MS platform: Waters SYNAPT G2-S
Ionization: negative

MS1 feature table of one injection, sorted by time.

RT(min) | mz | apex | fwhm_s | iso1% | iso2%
9.44 | 236.993 | 2.0e2 | 75 | - | -
9.44 | 251.073 | 1.9e2 | 67 | - | -
9.44 | 485.102 | 1.7e2 | 61 | - | -
9.44 | 169.026 | 1.6e2 | 29 | - | -
9.49 | 962.298 | 4.0e2 | 119 | 73 | -
9.49 | 967.312 | 3.9e2 | 119 | 58 | -
9.49 | 285.103 | 3.2e2 | 96 | - | -
9.49 | 491.180 | 3.1e2 | 209 | - | -
9.49 | 133.998 | 2.8e2 | 53 | - | -
9.49 | 1031.201 | 2.7e2 | 58 | - | -
9.49 | 474.113 | 2.7e2 | 76 | - | -
9.49 | 460.992 | 2.6e2 | 84 | - | -
9.49 | 206.994 | 2.6e2 | 58 | - | -
9.49 | 215.051 | 2.6e2 | 24 | - | -
9.49 | 287.118 | 2.6e2 | 82 | - | -
9.49 | 477.152 | 2.6e2 | 98 | - | -
9.49 | 258.942 | 2.5e2 | 76 | - | -
9.49 | 439.220 | 2.2e2 | 43 | - | -
9.49 | 381.021 | 2.0e2 | 26 | - | -
9.49 | 201.957 | 1.9e2 | 20 | - | -
9.49 | 223.018 | 1.9e2 | 53 | - | -
9.49 | 489.104 | 1.7e2 | 34 | - | -
9.49 | 411.171 | 1.6e2 | 32 | - | -
9.49 | 178.973 | 1.4e2 | 21 | - | -
9.54 | 658.163 | 3.5e2 | 38 | - | -
9.54 | 344.009 | 3.0e2 | 76 | - | -
9.54 | 571.290 | 2.8e2 | 40 | - | -
9.54 | 497.153 | 2.6e2 | 247 | - | -
9.54 | 544.116 | 2.5e2 | 58 | - | -
9.54 | 410.012 | 1.9e2 | 64 | - | -
9.54 | 365.018 | 1.8e2 | 38 | - | -
9.54 | 227.082 | 1.8e2 | 64 | - | -
9.54 | 278.042 | 1.4e2 | 29 | - | -
9.59 | 395.118 | 3.5e2 | 84 | - | -
9.59 | 639.216 | 3.2e2 | 93 | - | -
9.59 | 263.036 | 2.8e2 | 50 | - | -
9.59 | 331.002 | 2.6e2 | 73 | - | -
9.59 | 381.058 | 2.4e2 | 26 | - | -
9.59 | 229.060 | 2.3e2 | 78 | - | -
9.59 | 156.838 | 2.2e2 | 137 | - | -
